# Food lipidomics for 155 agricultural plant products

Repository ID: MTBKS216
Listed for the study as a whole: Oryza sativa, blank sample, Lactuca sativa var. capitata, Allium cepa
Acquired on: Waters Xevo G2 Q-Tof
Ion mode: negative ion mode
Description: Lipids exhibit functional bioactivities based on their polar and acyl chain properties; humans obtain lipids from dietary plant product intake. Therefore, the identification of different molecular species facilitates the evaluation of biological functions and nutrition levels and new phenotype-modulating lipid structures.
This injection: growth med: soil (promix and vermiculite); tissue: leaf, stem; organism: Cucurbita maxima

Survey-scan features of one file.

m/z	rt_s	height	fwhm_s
106.035	641	1.9e2	2
756.444	641	2.6e2	4
696.471	641	1.9e2	2
755.444	641	2.2e2	1
127.051	642	1.9e2	3
754.431	642	6.1e2	2
952.532	642	2.4e2	1
187.939	642	2.0e2	4
195.811	643	7.7e2	2
146.967	643	3.0e2	2
158.975	644	6.7e2	7
322.711	644	4.6e2	3
137.033	644	5.4e2	2
694.462	644	3.6e2	4
197.810	644	3.7e2	2
164.840	644	2.1e2	1
939.548	645	6.1e2	2
199.803	645	2.8e2	3
953.524	645	3.5e2	4
195.815	645	5.0e2	2
697.490	645	4.4e2	3
672.477	646	2.8e2	4
144.878	646	2.6e2	1
160.840	646	2.1e2	2
322.717	646	2.4e2	2
694.455	648	3.3e2	3
144.884	648	3.9e2	6
322.712	648	3.4e2	1
696.474	648	2.4e2	3
951.518	648	4.2e2	5
320.720	648	3.5e2	6
187.939	648	2.3e2	3
692.436	648	4.4e2	1
142.886	648	4.2e2	2
318.708	648	2.6e2	2
754.426	648	2.5e2	2
158.974	649	4.7e2	7
146.965	649	3.0e2	1
123.055	649	2.1e2	1
137.027	649	2.3e2	2
182.838	650	2.1e2	2
783.481	650	2.5e2	2
197.809	650	5.2e2	7
938.538	651	6.7e2	2
430.628	651	4.5e2	2
693.445	651	6.6e2	4
696.461	651	2.5e2	3
123.058	651	2.4e2	2
134.039	651	2.3e2	2
670.469	651	5.2e2	3
951.530	651	4.6e2	2
673.476	652	4.6e2	2
695.470	652	4.8e2	4
106.040	652	3.0e2	2
224.898	652	3.8e2	1
158.975	652	3.8e2	2
187.939	652	2.9e2	2
195.812	652	4.4e2	4
121.043	653	2.2e2	2
144.880	653	4.6e2	1
182.836	653	3.1e2	2
672.462	654	3.9e2	2
146.966	654	3.4e2	2
137.006	654	2.4e2	3
322.716	654	3.2e2	3
123.056	654	2.4e2	2
693.455	654	7.3e2	1
128.008	654	2.1e2	2
197.806	654	6.9e2	4
195.808	654	3.0e2	4
122.038	654	2.6e2	2
130.043	654	2.1e2	2
320.715	655	2.6e2	2
694.452	655	3.7e2	2
695.472	655	4.4e2	2
673.485	656	5.4e2	3
485.285	656	4.5e2	3
697.481	656	3.6e2	1
939.520	656	3.3e2	1
195.813	656	3.5e2	2
123.053	656	3.2e2	2
938.505	656	2.9e2	3
696.458	657	3.2e2	4
112.997	657	3.3e2	1
754.447	657	2.5e2	2
106.040	657	5.4e2	1
694.437	657	4.7e2	2
182.839	657	2.0e2	2
951.514	657	7.1e2	2
134.033	657	2.4e2	4
120.056	658	2.0e2	1
187.936	658	3.8e2	4
693.459	659	7.2e2	2
199.805	659	3.8e2	2
219.853	659	2.5e2	3
197.812	659	6.2e2	2
320.713	659	4.2e2	3
226.895	659	3.9e2	2
221.846	659	2.6e2	2
670.447	659	6.7e2	2
692.442	659	5.9e2	3
219.842	659	5.7e2	2
150.068	659	2.6e2	1
167.873	659	2.0e2	2
158.974	660	4.5e2	7
146.967	660	3.8e2	2
136.053	660	2.2e2	2
195.814	660	3.4e2	2
769.424	660	2.5e2	2
144.885	660	5.0e2	2
727.408	660	2.0e2	2
322.716	661	6.2e2	4
182.834	661	2.2e2	4
122.034	661	2.0e2	2
320.717	661	4.5e2	5
148.051	661	2.3e2	3
110.035	662	2.0e2	4
195.812	662	4.1e2	5
672.465	662	3.8e2	3
134.040	663	1.9e2	2
157.931	663	3.1e2	3
670.459	663	7.1e2	7
100.934	663	6.7e2	3
187.942	663	3.2e2	2
182.837	663	2.5e2	4
670.449	664	6.5e2	2
197.809	664	5.2e2	7
221.842	664	3.1e2	2
952.533	664	3.8e2	2
195.808	664	2.9e2	2
231.926	664	2.3e2	3
940.533	664	3.9e2	2
169.875	664	2.0e2	3
951.523	665	2.3e2	5
754.426	665	2.5e2	2
123.056	665	4.1e2	1
142.884	665	3.4e2	1
673.464	665	2.6e2	2
187.944	667	2.6e2	2
811.397	667	3.7e2	2
146.962	667	2.8e2	1
492.111	667	1.9e2	2
124.051	667	2.9e2	2
485.286	667	3.8e2	2
199.802	667	3.4e2	4
697.480	668	4.7e2	4
322.719	668	3.4e2	2
951.530	668	4.6e2	2
134.039	668	3.5e2	2
219.850	668	3.4e2	2
755.445	669	4.4e2	1
182.838	669	3.6e2	2
732.445	669	2.1e2	2
672.467	669	4.5e2	5
142.885	669	2.4e2	2
195.810	669	2.8e2	1
123.058	669	2.6e2	5
162.841	669	2.0e2	2
158.976	670	8.0e2	3
672.479	670	4.3e2	2
691.440	670	7.7e2	2
670.448	670	5.6e2	2
124.050	671	3.1e2	3
106.043	671	2.5e2	4
187.939	671	2.2e2	4
697.485	672	4.0e2	3
123.054	672	3.1e2	4
127.049	672	2.4e2	2
430.629	673	3.0e2	2
938.534	673	2.8e2	6
106.039	673	2.0e2	2
199.809	673	2.1e2	2
221.846	674	2.4e2	3
737.445	674	2.0e2	3
324.711	674	3.4e2	1
144.884	674	4.2e2	3
952.512	674	2.8e2	2
148.053	674	1.9e2	3
134.037	674	4.9e2	1
759.435	674	3.2e2	2
123.058	675	2.1e2	3
139.005	675	2.7e2	1
195.813	675	5.3e2	3
697.487	676	3.8e2	2
320.717	676	3.2e2	2
226.893	676	2.0e2	1
127.053	676	2.9e2	2
695.462	677	6.6e2	7
694.454	677	3.8e2	6
322.713	677	4.9e2	3
146.966	677	2.6e2	3
139.008	677	3.5e2	1
737.441	677	2.2e2	3
187.940	677	2.1e2	2
136.051	678	2.5e2	3
199.806	678	2.2e2	1
320.721	678	2.8e2	2
119.942	678	2.2e2	2
754.422	678	3.3e2	3
195.811	679	4.6e2	2
692.436	679	3.9e2	8
693.458	679	6.4e2	2
756.455	679	2.6e2	4
138.023	679	2.2e2	2
100.932	679	7.5e2	2
157.933	680	2.3e2	2
320.716	680	4.2e2	4
123.057	680	2.7e2	3
937.527	680	3.5e2	5
732.434	680	3.1e2	1
221.845	680	2.8e2	6
146.968	680	2.2e2	3
197.809	681	3.4e2	2
938.525	681	3.6e2	3
136.052	681	3.2e2	2
697.495	682	2.8e2	2
158.977	682	4.4e2	4
219.844	682	3.3e2	1
673.479	682	2.8e2	4
699.494	682	2.2e2	4
169.879	682	2.1e2	4
322.710	683	4.1e2	5
767.426	683	2.2e2	2
134.039	683	4.0e2	2
197.811	683	2.8e2	2
195.811	683	4.0e2	4
938.546	683	3.8e2	2
951.506	684	3.5e2	3
142.882	684	5.3e2	5
124.049	684	4.4e2	3
125.037	684	2.0e2	2
697.479	684	5.1e2	2
187.942	684	3.8e2	2
322.717	684	3.6e2	3
754.402	684	3.1e2	2
157.933	684	2.0e2	3
320.717	685	5.6e2	3
100.932	685	5.0e2	3
144.881	686	4.8e2	9
197.810	686	7.1e2	4
938.530	686	4.2e2	2
112.038	686	2.4e2	3
231.932	687	2.4e2	2
937.539	687	4.7e2	2
148.049	687	3.9e2	2
106.038	687	3.7e2	3
187.940	687	2.9e2	2
692.445	688	4.8e2	3
320.722	688	4.3e2	4
139.008	688	2.5e2	2
672.460	689	4.6e2	5
144.890	689	4.5e2	2
195.808	689	4.1e2	5
158.976	689	5.7e2	4
199.806	689	2.6e2	1
485.288	689	2.4e2	3
694.453	689	3.0e2	4
136.051	690	2.3e2	1
201.957	690	3.3e2	3
142.880	690	3.8e2	3
106.041	690	2.7e2	2
695.468	690	5.3e2	7
199.801	691	2.4e2	3
148.053	691	2.1e2	3
123.059	691	3.5e2	3
938.536	691	2.4e2	2
727.409	692	2.3e2	4
197.808	692	3.9e2	3
158.971	692	3.7e2	2
195.813	693	3.2e2	4
146.967	693	2.1e2	2
127.052	693	2.0e2	4
754.428	693	1.9e2	3
694.451	693	4.2e2	3
106.042	693	2.6e2	2
199.809	693	2.0e2	2
219.843	694	2.8e2	2
693.439	694	6.3e2	2
755.434	694	2.8e2	2
322.715	694	4.6e2	2
692.444	694	3.6e2	3
318.718	694	2.4e2	5
673.476	695	4.2e2	4
937.528	695	3.1e2	3
201.956	695	2.6e2	2
754.428	696	3.2e2	2
485.278	696	3.9e2	4
144.882	696	4.3e2	3
937.549	696	4.4e2	1
324.707	696	3.7e2	5
123.058	697	4.3e2	2
106.038	697	2.0e2	4
732.454	697	1.9e2	4
182.839	697	1.9e2	2
148.052	698	3.0e2	2
694.452	698	2.1e2	2
428.633	698	3.7e2	2
144.887	698	2.2e2	2
697.493	698	3.1e2	1
695.466	698	6.4e2	5
110.043	698	3.5e2	1
142.885	699	4.8e2	2
692.437	699	3.3e2	5
937.528	700	3.5e2	1
135.049	700	3.1e2	2
734.447	700	3.4e2	2
697.475	700	3.2e2	4
123.057	700	3.0e2	2
124.053	700	2.8e2	3
754.439	701	3.6e2	3
182.836	701	2.8e2	3
106.043	701	2.0e2	3
219.844	702	3.7e2	2
694.451	702	4.2e2	1
485.281	702	2.4e2	4
136.051	702	4.1e2	2
142.883	702	2.8e2	2
318.717	702	2.5e2	2
937.545	702	2.3e2	2
148.051	702	2.1e2	5
144.880	703	4.6e2	2
199.810	703	2.3e2	2
139.008	703	2.4e2	3
729.414	703	2.2e2	3
197.805	703	6.2e2	2
695.472	704	4.6e2	4
430.635	704	2.0e2	2
100.935	704	6.4e2	4
158.976	704	5.4e2	3
756.439	704	1.9e2	2
182.839	705	3.1e2	2
195.807	705	6.5e2	3
698.503	705	2.1e2	2
134.035	705	2.5e2	2
124.047	705	2.1e2	2
324.717	706	2.6e2	3
697.473	706	4.9e2	4
142.883	706	3.6e2	3
937.539	707	5.5e2	2
279.913	707	3.0e2	2
952.511	707	2.0e2	3
158.979	707	4.7e2	2
672.469	707	4.1e2	5
195.815	707	3.1e2	2
231.934	707	2.8e2	2
136.054	707	2.5e2	2
263.891	707	2.4e2	2
199.803	707	4.5e2	4
219.845	707	3.3e2	3
197.808	707	6.1e2	2
144.882	707	5.3e2	12
695.460	708	4.3e2	3
322.718	708	2.6e2	2
939.533	708	2.0e2	3
732.450	708	3.9e2	3
148.050	708	2.3e2	3
324.713	708	2.2e2	2
146.966	709	2.7e2	2
139.011	709	2.6e2	3
673.476	709	2.2e2	2
130.042	709	2.4e2	2
951.496	709	2.0e2	3
322.722	709	5.6e2	1
697.488	709	4.5e2	3
148.052	709	3.0e2	3
286.750	709	2.5e2	2
187.944	710	2.5e2	3
123.057	710	2.4e2	7
692.437	710	5.0e2	2
142.883	710	3.8e2	6
324.717	710	3.0e2	5
673.494	711	2.3e2	3
219.847	711	2.4e2	9
691.434	711	5.8e2	3
322.714	711	4.3e2	2
112.998	711	2.4e2	2
146.967	712	3.4e2	1
123.052	713	2.0e2	2
139.008	713	4.1e2	1
136.052	713	2.7e2	3
696.464	713	2.6e2	2
693.447	713	7.8e2	2
692.446	713	5.8e2	2
197.811	713	5.4e2	2
951.509	713	3.5e2	2
123.060	714	2.3e2	2
158.975	714	5.4e2	9
672.470	714	5.0e2	4
322.705	714	4.1e2	2
697.482	714	3.7e2	4
767.429	714	1.9e2	2
670.446	714	8.1e2	1
100.934	714	6.0e2	2
695.465	714	5.1e2	4
322.713	714	3.4e2	4
324.713	714	2.1e2	6
320.717	715	3.5e2	4
195.813	715	4.9e2	2
938.539	715	2.7e2	3
162.840	716	2.8e2	2
